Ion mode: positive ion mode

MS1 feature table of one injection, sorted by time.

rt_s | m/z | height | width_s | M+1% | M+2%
892 | 101.076 | 3.5e1 | 12 | - | -
892 | 509.231 | 2.4e1 | 6 | - | -
892 | 554.513 | 2.2e1 | 6 | - | -
892 | 648.577 | 2.1e1 | 9 | - | -
892 | 140.997 | 5.0e1 | 12 | - | -
892 | 548.483 | 2.5e1 | 3 | - | -
892 | 291.603 | 2.4e1 | 4 | - | -
892 | 466.406 | 2.3e1 | 4 | - | -
892 | 596.565 | 2.2e1 | 6 | - | -
892 | 685.072 | 2.1e1 | 6 | - | -
892 | 480.410 | 2.1e1 | 3 | - | -
893 | 270.082 | 5.8e1 | 5 | - | -
893 | 508.446 | 3.7e1 | 10 | - | -
893 | 578.519 | 3.4e1 | 10 | - | -
893 | 486.261 | 2.2e1 | 4 | - | -
893 | 767.387 | 3.1e1 | 6 | - | -
893 | 592.532 | 2.9e1 | 4 | - | -
893 | 241.876 | 2.1e1 | 7 | - | -
894 | 494.437 | 2.5e1 | 8 | - | -
894 | 243.873 | 6.7e1 | 6 | - | -
894 | 448.228 | 4.4e1 | 5 | - | -
894 | 520.443 | 3.1e1 | 6 | - | -
894 | 687.075 | 2.5e1 | 5 | - | -
895 | 510.463 | 3.3e1 | 5 | - | -
895 | 608.566 | 3.2e1 | 6 | - | -
895 | 482.436 | 2.5e1 | 7 | - | -
895 | 560.480 | 2.8e1 | 5 | - | -
895 | 563.499 | 2.2e1 | 6 | - | -
896 | 634.576 | 2.4e1 | 4 | - | -
896 | 638.584 | 2.2e1 | 11 | - | -
896 | 578.144 | 1.7e1 | 6 | - | -
897 | 991.443 | 3.6e1 | 3 | - | -
897 | 564.500 | 3.3e1 | 9 | - | -
897 | 304.955 | 3.2e1 | 7 | - | -
897 | 138.981 | 2.3e1 | 5 | - | -
897 | 1025.400 | 2.0e1 | 6 | - | -
897 | 989.420 | 2.9e1 | 5 | - | -
897 | 484.450 | 2.8e1 | 6 | - | -
897 | 689.071 | 1.6e1 | 3 | - | -
897 | 575.490 | 1.6e1 | 4 | - | -
898 | 245.871 | 3.5e1 | 9 | - | -
898 | 537.480 | 2.4e1 | 4 | - | -
898 | 146.985 | 1.6e1 | 3 | - | -
898 | 666.605 | 1.5e1 | 5 | - | -
898 | 485.249 | 7.6e1 | 6 | - | -
898 | 117.966 | 2.2e1 | 4 | - | -
899 | 524.466 | 3.0e1 | 4 | - | -
899 | 608.547 | 2.9e1 | 8 | - | -
899 | 492.430 | 2.5e1 | 10 | - | -
899 | 526.495 | 2.3e1 | 6 | - | -
899 | 571.423 | 1.9e1 | 6 | - | -
899 | 263.226 | 6.0e1 | 4 | - | -
899 | 534.463 | 3.6e1 | 5 | - | -
899 | 454.378 | 3.3e1 | 5 | - | -
899 | 212.194 | 2.6e1 | 4 | - | -
899 | 614.490 | 1.5e1 | 5 | - | -
900 | 485.259 | 6.9e1 | 8 | - | -
900 | 552.502 | 4.1e1 | 10 | - | -
900 | 560.467 | 2.7e1 | 6 | - | -
900 | 582.178 | 2.2e1 | 4 | - | -
900 | 543.161 | 7.5e1 | 30 | - | -
900 | 529.206 | 4.6e1 | 5 | - | -
900 | 580.162 | 3.6e1 | 11 | - | -
900 | 319.285 | 2.2e1 | 6 | - | -
900 | 682.100 | 2.1e1 | 6 | - | -
901 | 566.513 | 3.2e1 | 8 | - | -
901 | 636.587 | 3.0e1 | 12 | - | -
901 | 304.963 | 2.3e1 | 3 | - | -
901 | 110.021 | 2.0e1 | 7 | - | -
901 | 537.492 | 1.6e1 | 5 | - | -
901 | 182.962 | 5.7e1 | 9 | - | -
901 | 529.215 | 4.5e1 | 4 | - | -
901 | 284.899 | 3.9e1 | 17 | - | -
901 | 538.487 | 3.6e1 | 7 | - | -
902 | 282.266 | 7.0e1 | 6 | - | -
902 | 576.488 | 2.9e1 | 6 | - | -
902 | 616.517 | 2.2e1 | 2 | - | -
902 | 532.434 | 2.1e1 | 5 | - | -
902 | 542.170 | 5.4e1 | 16 | - | -
902 | 548.475 | 4.1e1 | 10 | - | -
902 | 554.522 | 3.2e1 | 13 | - | -
902 | 518.437 | 3.0e1 | 8 | - | -
902 | 494.431 | 2.7e1 | 4 | - | -
902 | 530.431 | 2.1e1 | 5 | - | -
902 | 676.616 | 2.0e1 | 3 | - | -
902 | 241.881 | 1.7e1 | 5 | - | -
903 | 609.215 | 6.0e1 | 4 | 39 | -
903 | 582.536 | 3.0e1 | 5 | - | -
903 | 610.585 | 2.4e1 | 3 | - | -
903 | 117.962 | 2.3e1 | 3 | - | -
903 | 270.084 | 2.0e1 | 4 | - | -
903 | 467.239 | 6.6e1 | 9 | - | -
903 | 735.404 | 5.8e1 | 6 | - | -
903 | 482.445 | 2.2e1 | 5 | - | -
903 | 156.988 | 2.1e1 | 3 | - | -
904 | 603.356 | 3.0e1 | 4 | - | -
904 | 559.339 | 2.6e1 | 5 | - | -
904 | 142.991 | 4.4e1 | 15 | - | -
904 | 520.444 | 3.3e1 | 5 | - | -
904 | 682.086 | 1.8e1 | 5 | - | -
905 | 991.445 | 4.3e1 | 6 | 48 | -
905 | 522.465 | 4.0e1 | 15 | - | -
905 | 524.483 | 3.8e1 | 3 | - | -
905 | 592.523 | 3.3e1 | 4 | - | -
905 | 634.578 | 3.2e1 | 6 | - | -
905 | 311.241 | 2.1e1 | 5 | - | -
905 | 674.614 | 1.9e1 | 5 | - | -
905 | 539.159 | 4.5e1 | 4 | - | -
905 | 101.511 | 4.1e1 | 21 | - | -
905 | 559.349 | 3.4e1 | 4 | - | -
905 | 549.463 | 1.8e1 | 3 | - | -
906 | 538.482 | 4.4e1 | 3 | - | -
906 | 606.540 | 4.1e1 | 13 | - | -
906 | 576.502 | 3.9e1 | 4 | - | -
906 | 509.447 | 2.0e1 | 5 | - | -
906 | 146.985 | 1.9e1 | 5 | - | -
906 | 239.223 | 1.7e1 | 5 | - | -
906 | 182.961 | 6.7e1 | 10 | - | -
906 | 702.633 | 1.8e1 | 7 | - | -
906 | 689.069 | 1.5e1 | 3 | - | -
907 | 604.532 | 3.6e1 | 14 | - | -
907 | 525.481 | 2.3e1 | 7 | - | -
907 | 715.132 | 2.1e1 | 7 | - | -
907 | 100.015 | 5.6e1 | 16 | - | -
907 | 580.532 | 3.5e1 | 7 | - | -
907 | 540.508 | 3.4e1 | 10 | - | -
907 | 337.255 | 2.9e1 | 4 | - | -
907 | 660.580 | 2.7e1 | 9 | - | -
907 | 537.493 | 2.2e1 | 4 | - | -
908 | 144.982 | 4.5e1 | 9 | - | -
908 | 510.460 | 4.1e1 | 11 | - | -
908 | 991.457 | 3.9e1 | 3 | - | -
908 | 117.966 | 2.9e1 | 13 | - | -
908 | 641.075 | 2.8e1 | 16 | - | -
908 | 453.753 | 2.6e1 | 4 | - | -
908 | 110.022 | 2.6e1 | 11 | - | -
908 | 637.602 | 2.0e1 | 5 | - | -
908 | 573.466 | 1.8e1 | 3 | - | -
908 | 115.968 | 6.6e1 | 27 | - | -
908 | 485.250 | 5.7e1 | 6 | - | -
908 | 562.482 | 4.1e1 | 6 | - | -
908 | 548.480 | 3.8e1 | 3 | - | -
908 | 512.475 | 3.4e1 | 15 | - | -
908 | 494.433 | 3.3e1 | 4 | - | -
908 | 560.475 | 3.3e1 | 6 | - | -
908 | 646.570 | 2.5e1 | 7 | - | -
908 | 167.984 | 2.1e1 | 11 | - | -
908 | 678.626 | 2.0e1 | 5 | - | -
908 | 593.528 | 1.8e1 | 4 | - | -
908 | 545.163 | 1.7e1 | 2 | - | -
909 | 302.961 | 5.6e1 | 6 | - | -
909 | 588.491 | 2.9e1 | 5 | - | -
909 | 658.568 | 2.0e1 | 5 | - | -
909 | 687.096 | 2.0e1 | 3 | - | -
909 | 614.517 | 1.8e1 | 4 | - | -
909 | 659.557 | 1.6e1 | 4 | - | -
909 | 522.469 | 4.3e1 | 6 | - | -
909 | 574.489 | 3.3e1 | 10 | 46 | -
909 | 605.531 | 3.2e1 | 7 | - | -
909 | 532.443 | 3.1e1 | 14 | - | -
909 | 588.504 | 2.9e1 | 4 | - | -
909 | 546.468 | 2.9e1 | 4 | - | -
909 | 591.510 | 1.9e1 | 4 | - | -
910 | 553.515 | 2.6e1 | 4 | - | -
910 | 484.452 | 2.4e1 | 5 | - | -
910 | 454.406 | 1.6e1 | 4 | - | -
910 | 145.956 | 5.7e1 | 28 | - | -
910 | 245.869 | 4.7e1 | 12 | - | -
910 | 580.173 | 3.7e1 | 8 | - | -
910 | 114.019 | 2.8e1 | 13 | - | -
910 | 313.886 | 2.1e1 | 4 | - | -
910 | 579.512 | 2.0e1 | 8 | - | -
910 | 156.990 | 2.0e1 | 13 | - | -
911 | 515.323 | 5.1e1 | 5 | - | -
911 | 165.989 | 4.7e1 | 28 | - | -
911 | 114.016 | 2.8e1 | 6 | - | -
911 | 630.550 | 2.7e1 | 5 | - | -
911 | 537.481 | 2.3e1 | 2 | - | -
911 | 521.448 | 2.1e1 | 4 | - | -
911 | 684.106 | 1.8e1 | 5 | - | -
911 | 652.613 | 1.6e1 | 3 | - | -
911 | 657.550 | 1.5e1 | 3 | - | -
911 | 636.588 | 4.5e1 | 8 | - | -
911 | 544.451 | 2.2e1 | 8 | - | -
911 | 871.418 | 1.8e1 | 5 | - | -
912 | 145.959 | 5.3e1 | 6 | - | -
912 | 529.211 | 5.0e1 | 10 | - | -
912 | 594.544 | 4.4e1 | 4 | - | -
912 | 142.988 | 3.6e1 | 3 | - | -
912 | 539.161 | 3.6e1 | 7 | - | -
912 | 101.013 | 3.6e1 | 30 | - | -
912 | 618.547 | 3.5e1 | 16 | - | -
912 | 549.469 | 3.0e1 | 6 | - | -
912 | 494.427 | 3.4e1 | 3 | - | -
912 | 138.980 | 3.3e1 | 20 | - | -
912 | 100.964 | 2.9e1 | 16 | - | -
912 | 510.355 | 2.5e1 | 7 | - | -
912 | 607.551 | 2.4e1 | 8 | - | -
912 | 577.512 | 1.9e1 | 3 | - | -
912 | 141.953 | 1.8e1 | 4 | - | -
913 | 576.495 | 4.6e1 | 7 | - | -
913 | 662.600 | 3.3e1 | 16 | 67 | -
913 | 584.469 | 2.0e1 | 4 | - | -
913 | 472.304 | 1.6e1 | 3 | - | -
913 | 536.475 | 6.8e1 | 18 | - | -
913 | 524.472 | 5.0e1 | 9 | - | -
913 | 648.587 | 3.8e1 | 7 | - | -
913 | 620.547 | 3.7e1 | 5 | - | -
913 | 560.479 | 3.4e1 | 4 | - | -
913 | 509.237 | 2.7e1 | 9 | - | -
913 | 642.539 | 2.1e1 | 4 | - | -
913 | 684.090 | 1.7e1 | 6 | - | -
913 | 158.965 | 1.6e1 | 5 | - | -
914 | 485.259 | 5.7e1 | 7 | - | -
914 | 582.545 | 3.4e1 | 6 | - | -
914 | 616.531 | 3.1e1 | 3 | - | -
914 | 465.221 | 2.5e1 | 4 | - | -
914 | 337.259 | 2.4e1 | 5 | - | -
914 | 656.560 | 2.1e1 | 2 | - | -
914 | 313.893 | 1.8e1 | 4 | - | -
914 | 531.234 | 3.2e1 | 6 | - | -
914 | 480.416 | 3.0e1 | 8 | - | -
914 | 565.509 | 2.5e1 | 9 | - | -
914 | 506.445 | 2.4e1 | 5 | - | -
914 | 621.563 | 2.4e1 | 7 | - | -
914 | 514.503 | 1.5e1 | 7 | - | -
915 | 186.977 | 6.5e1 | 16 | - | -
915 | 144.985 | 4.7e1 | 8 | - | -
915 | 302.964 | 4.2e1 | 4 | - | -
915 | 256.901 | 2.1e1 | 4 | - | -
915 | 634.569 | 4.3e1 | 8 | - | -
915 | 492.420 | 2.4e1 | 6 | - | -
916 | 182.959 | 6.1e1 | 30 | - | -
916 | 508.446 | 4.3e1 | 9 | - | -
916 | 600.494 | 2.7e1 | 6 | - | -
916 | 614.504 | 2.5e1 | 4 | - | -
916 | 649.578 | 2.1e1 | 6 | - | -
916 | 653.611 | 1.6e1 | 6 | - | -
916 | 314.257 | 5.3e1 | 2 | - | -
916 | 114.020 | 2.6e1 | 7 | - | -
916 | 587.499 | 1.9e1 | 8 | - | -
917 | 608.564 | 4.8e1 | 11 | - | -
917 | 664.615 | 2.9e1 | 5 | - | -
917 | 308.277 | 1.9e1 | 5 | - | -
917 | 544.172 | 1.9e1 | 4 | - | -
917 | 393.183 | 5.2e1 | 5 | - | -
917 | 223.980 | 4.5e1 | 8 | - | -
917 | 568.534 | 4.2e1 | 14 | - | -
917 | 572.465 | 2.7e1 | 6 | - | -
917 | 484.449 | 2.3e1 | 10 | - | -
917 | 575.477 | 1.8e1 | 4 | - | -
918 | 616.198 | 4.2e1 | 4 | - | -
918 | 511.470 | 2.8e1 | 8 | - | -
918 | 541.511 | 2.5e1 | 3 | - | -
918 | 678.632 | 2.4e1 | 5 | - | -
918 | 535.449 | 2.1e1 | 10 | - | -
918 | 637.577 | 2.0e1 | 2 | - | -
918 | 700.589 | 1.9e1 | 3 | - | -
918 | 623.587 | 1.6e1 | 5 | - | -
918 | 689.618 | 1.5e1 | 6 | - | -
918 | 592.217 | 8.0e1 | 6 | - | -
918 | 182.963 | 5.8e1 | 8 | - | -
918 | 529.210 | 5.1e1 | 7 | - | -
918 | 522.462 | 5.0e1 | 12 | - | -
918 | 632.560 | 4.4e1 | 9 | - | -
918 | 485.253 | 4.3e1 | 4 | - | -
918 | 520.448 | 4.1e1 | 15 | - | -
918 | 624.585 | 4.0e1 | 10 | - | -
918 | 540.511 | 3.8e1 | 5 | - | -
918 | 496.443 | 3.4e1 | 3 | - | -
918 | 519.108 | 2.8e1 | 5 | - | -
918 | 577.504 | 2.8e1 | 6 | - | -
918 | 579.521 | 2.8e1 | 3 | - | -
918 | 518.443 | 2.2e1 | 6 | - | -
918 | 286.889 | 2.1e1 | 4 | - | -
918 | 571.433 | 2.1e1 | 8 | - | -
919 | 596.565 | 5.6e1 | 8 | 46 | -
919 | 564.504 | 5.3e1 | 5 | - | -
919 | 223.982 | 4.3e1 | 18 | - | -
919 | 568.147 | 4.2e1 | 5 | - | -
919 | 270.270 | 3.9e1 | 4 | - | -
919 | 314.261 | 3.5e1 | 6 | - | -
919 | 537.480 | 2.8e1 | 6 | - | -
919 | 676.613 | 2.8e1 | 8 | 61 | -
919 | 645.542 | 2.6e1 | 4 | - | -
919 | 599.370 | 2.4e1 | 5 | - | -
919 | 110.019 | 2.2e1 | 5 | - | -
919 | 456.429 | 1.8e1 | 9 | - | -
919 | 580.162 | 3.0e1 | 5 | - | -
919 | 523.464 | 2.9e1 | 12 | - | -
919 | 558.464 | 2.5e1 | 7 | - | -
919 | 674.591 | 2.5e1 | 4 | - | -
919 | 521.448 | 2.3e1 | 6 | - | -
920 | 538.488 | 6.3e1 | 13 | 47 | -
920 | 594.554 | 6.2e1 | 6 | - | -
920 | 427.272 | 5.6e1 | 10 | - | -
920 | 554.513 | 4.5e1 | 6 | - | -
920 | 512.480 | 3.6e1 | 3 | - | -
920 | 551.494 | 3.0e1 | 4 | - | -
920 | 553.513 | 2.7e1 | 5 | - | -
920 | 527.503 | 1.6e1 | 3 | - | -
920 | 427.280 | 5.9e1 | 5 | - | -
920 | 578.517 | 5.9e1 | 11 | - | -
920 | 652.608 | 2.9e1 | 5 | - | -
920 | 567.523 | 2.6e1 | 9 | - | -
920 | 658.560 | 2.6e1 | 3 | - | -
920 | 338.329 | 1.7e1 | 4 | - | -
920 | 113.522 | 1.7e1 | 10 | - | -
920 | 497.448 | 1.6e1 | 4 | - | -
920 | 468.429 | 1.6e1 | 4 | - | -
921 | 636.587 | 5.3e1 | 12 | - | -
921 | 604.534 | 4.3e1 | 4 | - | -
921 | 607.547 | 3.3e1 | 5 | - | -
921 | 494.421 | 2.7e1 | 7 | - | -
921 | 532.437 | 2.7e1 | 9 | - | -
921 | 525.475 | 2.5e1 | 8 | - | -
921 | 570.546 | 2.4e1 | 6 | - | -
921 | 509.452 | 2.3e1 | 7 | - | -
921 | 704.645 | 2.0e1 | 6 | - | -
921 | 622.572 | 5.5e1 | 23 | - | -
921 | 101.511 | 3.9e1 | 18 | - | -
921 | 631.562 | 1.9e1 | 5 | - | -
921 | 559.344 | 1.7e1 | 5 | - | -
922 | 186.976 | 6.1e1 | 12 | - | -
922 | 564.498 | 6.0e1 | 2 | - | -
922 | 604.522 | 6.0e1 | 5 | - | -
922 | 618.535 | 5.7e1 | 6 | - | -
922 | 568.524 | 4.2e1 | 5 | - | -
922 | 583.550 | 2.1e1 | 8 | - | -
922 | 580.537 | 5.0e1 | 6 | - | -
922 | 670.566 | 2.2e1 | 5 | - | -
922 | 714.606 | 2.0e1 | 5 | - | -
923 | 100.016 | 5.6e1 | 21 | - | -
923 | 534.461 | 4.8e1 | 18 | - | -
923 | 508.450 | 4.7e1 | 3 | - | -
923 | 574.487 | 4.1e1 | 6 | - | -
923 | 662.601 | 3.5e1 | 6 | - | -
923 | 561.478 | 2.2e1 | 6 | - | -
923 | 144.984 | 6.0e1 | 19 | - | -
923 | 630.553 | 3.3e1 | 5 | - | -
923 | 549.469 | 3.2e1 | 6 | - | -
923 | 114.017 | 2.5e1 | 12 | - | -
923 | 555.528 | 2.4e1 | 4 | - | -
923 | 656.557 | 2.1e1 | 7 | - | -
923 | 286.895 | 1.8e1 | 6 | - | -
923 | 571.440 | 1.7e1 | 5 | - | -
924 | 552.506 | 6.3e1 | 15 | - | -
924 | 562.489 | 6.0e1 | 23 | 46 | -
924 | 512.476 | 4.3e1 | 6 | - | -
924 | 142.990 | 4.2e1 | 17 | - | -
924 | 591.522 | 3.6e1 | 6 | - | -
924 | 664.605 | 3.6e1 | 4 | - | -
924 | 537.468 | 2.8e1 | 7 | - | -
924 | 498.457 | 2.6e1 | 5 | - | -
924 | 592.535 | 6.5e1 | 11 | - | -
924 | 538.498 | 5.7e1 | 4 | - | -
924 | 620.554 | 5.3e1 | 3 | - | -
924 | 510.465 | 5.0e1 | 6 | - | -
924 | 672.587 | 3.2e1 | 8 | - | -
924 | 589.503 | 2.7e1 | 2 | - | -
924 | 509.239 | 2.0e1 | 3 | - | -
924 | 101.970 | 1.6e1 | 5 | - | -
925 | 564.503 | 7.2e1 | 6 | - | -
925 | 634.578 | 4.5e1 | 9 | - | -
925 | 494.431 | 3.8e1 | 4 | - | -
925 | 337.254 | 3.1e1 | 4 | - | -
925 | 659.563 | 2.2e1 | 7 | - | -
925 | 470.441 | 1.9e1 | 5 | - | -
925 | 616.527 | 3.8e1 | 4 | - | -
925 | 593.528 | 3.8e1 | 6 | - | -
925 | 609.555 | 3.4e1 | 8 | - | -
925 | 284.896 | 3.0e1 | 4 | - | -
925 | 467.245 | 3.0e1 | 6 | - | -
925 | 146.981 | 3.0e1 | 14 | - | -
925 | 542.529 | 2.3e1 | 5 | - | -
925 | 528.502 | 2.1e1 | 6 | - | -
925 | 643.543 | 1.6e1 | 6 | - | -
926 | 568.539 | 4.5e1 | 5 | - | -
926 | 607.556 | 3.6e1 | 3 | - | -
926 | 675.619 | 2.0e1 | 7 | - | -
926 | 536.476 | 6.6e1 | 13 | - | -
926 | 614.520 | 3.4e1 | 7 | - | -
926 | 678.639 | 3.3e1 | 5 | - | -
926 | 492.412 | 2.3e1 | 10 | - | -
926 | 653.605 | 2.1e1 | 5 | - | -
927 | 574.493 | 5.2e1 | 3 | - | -
927 | 610.574 | 3.8e1 | 4 | - | -
927 | 575.488 | 3.1e1 | 12 | - | -
927 | 589.488 | 3.0e1 | 2 | - | -
927 | 506.437 | 3.0e1 | 4 | - | -
927 | 601.488 | 1.8e1 | 8 | - | -
927 | 383.256 | 7.2e1 | 9 | - | -
927 | 576.507 | 6.8e1 | 5 | - | -
927 | 496.454 | 4.0e1 | 7 | - | -
927 | 600.500 | 3.5e1 | 6 | - | -
927 | 555.517 | 2.4e1 | 4 | - | -
928 | 524.469 | 5.2e1 | 4 | - | -
928 | 537.479 | 4.3e1 | 5 | - | -
928 | 644.569 | 3.7e1 | 4 | - | -
928 | 525.480 | 2.7e1 | 4 | - | -
